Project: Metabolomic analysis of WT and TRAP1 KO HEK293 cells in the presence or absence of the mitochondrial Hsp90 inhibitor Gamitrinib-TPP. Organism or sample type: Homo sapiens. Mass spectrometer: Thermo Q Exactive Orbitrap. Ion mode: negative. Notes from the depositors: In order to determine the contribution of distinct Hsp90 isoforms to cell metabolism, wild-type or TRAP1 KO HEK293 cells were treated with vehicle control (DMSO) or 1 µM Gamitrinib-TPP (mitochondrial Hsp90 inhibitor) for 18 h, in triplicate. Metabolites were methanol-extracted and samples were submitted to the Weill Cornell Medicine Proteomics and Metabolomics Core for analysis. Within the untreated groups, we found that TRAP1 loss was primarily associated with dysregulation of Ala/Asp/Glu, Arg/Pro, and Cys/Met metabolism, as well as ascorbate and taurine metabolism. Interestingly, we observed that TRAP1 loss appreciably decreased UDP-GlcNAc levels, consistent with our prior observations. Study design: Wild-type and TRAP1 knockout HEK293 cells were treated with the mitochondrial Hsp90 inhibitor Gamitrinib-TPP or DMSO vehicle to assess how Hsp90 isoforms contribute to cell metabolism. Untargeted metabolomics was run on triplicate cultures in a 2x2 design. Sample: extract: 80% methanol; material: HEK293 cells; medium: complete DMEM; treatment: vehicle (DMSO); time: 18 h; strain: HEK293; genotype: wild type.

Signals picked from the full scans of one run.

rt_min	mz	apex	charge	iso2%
8.75	128.043	1.3e5	-	-
8.75	352.050	7.5e4	-	-
8.75	208.029	6.6e4	-	-
8.75	525.069	4.1e4	-	-
8.75	168.078	4.0e4	-	-
8.75	519.051	3.9e4	-	-
8.75	452.067	3.9e4	-	-
8.75	131.010	2.9e4	-	-
8.75	296.037	2.7e4	-	-
8.77	94.972	2.0e5	-	-
8.77	124.004	8.9e4	-	-
8.77	368.027	6.8e4	-	-
8.77	122.033	3.5e4	-	-
8.77	503.075	3.0e4	-	-
8.77	183.103	2.7e4	-	-
8.77	226.004	2.7e4	-	-
8.79	292.042	3.3e5	1	-
8.79	150.017	3.2e5	-	-
8.79	232.020	1.6e5	-	-
8.79	128.019	8.4e4	-	-
8.79	329.997	4.1e4	-	-
8.79	253.050	3.9e4	-	-
8.79	128.055	3.8e4	-	-
8.79	465.048	3.3e4	-	-
8.79	119.039	3.2e4	-	-
8.79	323.024	3.2e4	-	-
8.79	218.103	2.8e4	-	-
8.81	303.997	5.6e4	-	-
8.81	212.018	5.4e4	-	-
8.81	194.989	3.7e4	-	-
8.83	98.025	3.4e5	-	-
8.83	105.019	1.7e5	-	-
8.83	224.023	1.5e5	-	-
8.83	196.023	1.1e5	-	-
8.83	237.092	3.5e4	-	-
8.83	89.021	2.9e4	-	-
8.85	374.045	1.5e5	1	-
8.85	211.042	1.5e5	-	-
8.85	187.991	9.2e4	-	-
8.85	272.013	4.6e4	-	-
8.85	396.027	3.6e4	-	-
8.85	267.997	3.6e4	-	-
8.85	292.029	3.3e4	-	-
8.88	126.905	3.3e5	-	-
8.88	303.000	5.6e4	-	-
8.88	108.020	3.4e4	-	-
8.88	450.030	3.3e4	-	-
8.88	278.026	2.7e4	-	-
8.90	456.048	4.3e4	-	-
8.90	434.053	4.0e4	-	-
8.90	516.056	3.7e4	-	-
8.92	297.071	1.4e5	-	-
8.92	141.012	6.5e4	-	-
8.94	368.977	3.0e4	-	-
8.99	187.073	3.7e5	-	-
8.99	174.993	7.7e4	-	-
8.99	278.987	3.4e4	-	-
8.99	469.030	3.2e4	-	-
8.99	269.076	2.7e4	-	-
9.03	236.992	1.2e5	-	-
9.03	250.031	4.5e4	-	-
9.03	225.062	3.1e4	-	-
9.03	254.949	2.8e4	-	-
9.05	180.034	1.2e5	-	-
9.05	203.030	4.2e4	-	-
9.05	185.057	4.1e4	-	-
9.07	153.017	1.0e5	-	-
9.07	261.059	8.5e4	-	-
9.07	141.025	3.6e4	-	-
9.07	370.061	3.2e4	-	-
9.07	206.002	3.1e4	-	-
9.07	288.058	2.9e4	-	-
9.09	71.014	1.7e5	-	-
9.09	135.045	1.2e5	-	-
9.09	89.022	5.6e4	-	-
9.09	221.122	4.3e4	-	-
9.09	84.045	3.6e4	-	-
9.09	343.062	3.4e4	-	-
9.09	302.122	3.4e4	-	-
9.09	304.035	3.2e4	-	-
9.09	137.991	3.0e4	-	-
9.09	392.055	2.9e4	-	-
9.09	359.015	2.7e4	-	-
9.11	144.030	2.3e5	-	-
9.11	104.035	9.6e4	-	-
9.11	124.004	9.6e4	-	-
9.11	141.011	8.7e4	-	-
9.11	204.004	8.5e4	-	-
9.11	293.099	4.5e4	-	-
9.11	189.007	2.9e4	-	-
9.13	161.046	2.8e5	1	28
9.13	203.067	1.1e5	-	-
9.13	239.077	9.6e4	-	-
9.13	310.052	8.5e4	-	-
9.13	168.028	8.3e4	-	-
9.13	70.030	3.2e4	-	-
9.15	220.119	4.5e5	-	-
9.15	74.025	3.6e5	-	-
9.15	143.035	2.6e5	-	-
9.15	278.125	2.5e5	1	-
